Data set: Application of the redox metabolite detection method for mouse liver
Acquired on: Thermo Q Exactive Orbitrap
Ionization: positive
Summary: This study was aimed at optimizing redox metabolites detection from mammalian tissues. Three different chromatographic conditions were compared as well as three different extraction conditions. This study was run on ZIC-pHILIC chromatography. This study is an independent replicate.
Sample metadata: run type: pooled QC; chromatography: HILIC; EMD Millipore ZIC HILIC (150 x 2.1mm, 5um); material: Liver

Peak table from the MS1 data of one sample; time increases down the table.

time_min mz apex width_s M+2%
13.37 357.250 1.0e5 22 -
13.37 144.102 8.1e4 24 -
13.37 576.410 3.5e4 26 -
13.37 157.122 3.1e4 48 -
13.37 340.268 2.8e4 33 -
13.37 166.086 2.4e4 15 -
13.37 184.181 2.4e4 31 -
13.37 244.933 2.4e4 13 -
13.37 202.069 2.3e4 9 -
13.37 415.211 2.2e4 20 -
13.37 438.379 2.2e4 9 -
13.40 148.061 2.8e4 31 -
13.40 274.994 2.4e4 33 -
13.44 162.929 1.1e5 412 -
13.44 179.128 4.1e4 37 -
13.44 197.009 3.2e4 50 -
13.44 188.129 2.9e4 13 -
13.44 551.218 2.7e4 37 -
13.44 197.154 2.5e4 20 -
13.44 127.112 2.4e4 28 -
13.44 273.960 2.3e4 44 -
13.48 150.091 2.3e4 18 -
13.48 624.236 2.2e4 9 -
13.48 118.065 2.2e4 15 -
13.51 132.102 2.9e4 24 -
13.51 74.060 2.6e4 79 -
13.51 166.086 2.2e4 9 -
13.55 141.051 6.0e4 497 -
13.55 137.984 5.8e4 67 -
13.55 157.086 2.8e4 44 -
13.55 268.104 2.5e4 20 -
13.55 213.185 2.4e4 48 -
13.59 360.362 2.7e4 77 -
13.59 118.069 2.6e4 54 -
13.59 214.180 2.6e4 11 -
13.59 140.959 2.4e4 13 -
13.62 97.991 1.7e5 597 -
13.62 164.067 1.1e5 447 -
13.62 372.066 3.9e4 88 -
13.62 202.069 3.7e4 26 -
13.62 357.283 3.3e4 85 -
13.62 686.200 2.7e4 22 -
13.62 128.071 2.6e4 28 -
13.62 260.912 2.6e4 15 -
13.62 557.246 2.6e4 15 -
13.62 116.107 2.5e4 31 -
13.62 200.201 2.5e4 26 -
13.62 124.041 2.4e4 20 -
13.62 493.350 2.3e4 13 -
13.62 196.091 2.3e4 9 -
13.62 140.107 2.2e4 9 -
13.62 182.024 2.1e4 15 -
13.66 139.018 2.0e5 13 -
13.66 203.956 5.6e4 284 -
13.66 308.886 3.8e4 55 -
13.66 221.138 2.8e4 18 -
13.66 115.075 2.5e4 44 -
13.66 304.937 2.3e4 39 -
13.70 98.984 7.2e4 22 -
13.70 325.160 4.8e4 22 -
13.70 169.086 2.9e4 61 -
13.70 226.937 2.8e4 64 -
13.70 760.219 2.8e4 20 -
13.73 274.910 3.6e4 79 -
13.73 244.191 3.4e4 31 -
13.73 316.188 3.3e4 24 -
13.73 545.461 3.2e4 120 -
13.73 181.122 3.1e4 28 -
13.73 187.133 2.8e4 22 -
13.73 464.143 2.4e4 13 -
13.77 157.170 4.6e4 84 -
13.77 297.960 4.0e4 74 -
13.77 274.994 3.4e4 18 -
13.77 251.070 3.0e4 22 -
13.77 220.182 2.9e4 31 -
13.77 122.060 2.9e4 33 -
13.77 173.117 2.3e4 13 -
13.88 342.139 1.6e5 9 -
13.88 162.113 9.5e4 9 -
13.88 208.118 3.0e4 11 -
13.88 572.488 2.7e4 15 -
13.91 714.642 6.0e4 9 -
13.91 415.042 3.6e4 60 -
13.91 428.037 3.1e4 51 -
13.91 327.078 2.9e4 138 -
13.91 252.159 2.4e4 42 -
13.91 148.061 2.4e4 34 -
13.95 160.076 1.6e5 65 -
13.95 177.102 4.2e4 55 -
13.95 126.091 2.4e4 42 -
13.99 157.029 2.6e4 204 -
13.99 88.112 2.4e4 19 -
14.02 316.188 2.2e4 13 -
14.05 115.964 4.1e4 281 -
14.05 131.086 2.3e4 18 -
14.05 189.149 2.2e4 30 -
14.07 267.113 9.7e4 21 -
14.07 297.041 5.7e4 22 -
14.07 933.523 3.8e4 12 -
14.07 210.109 3.2e4 23 -
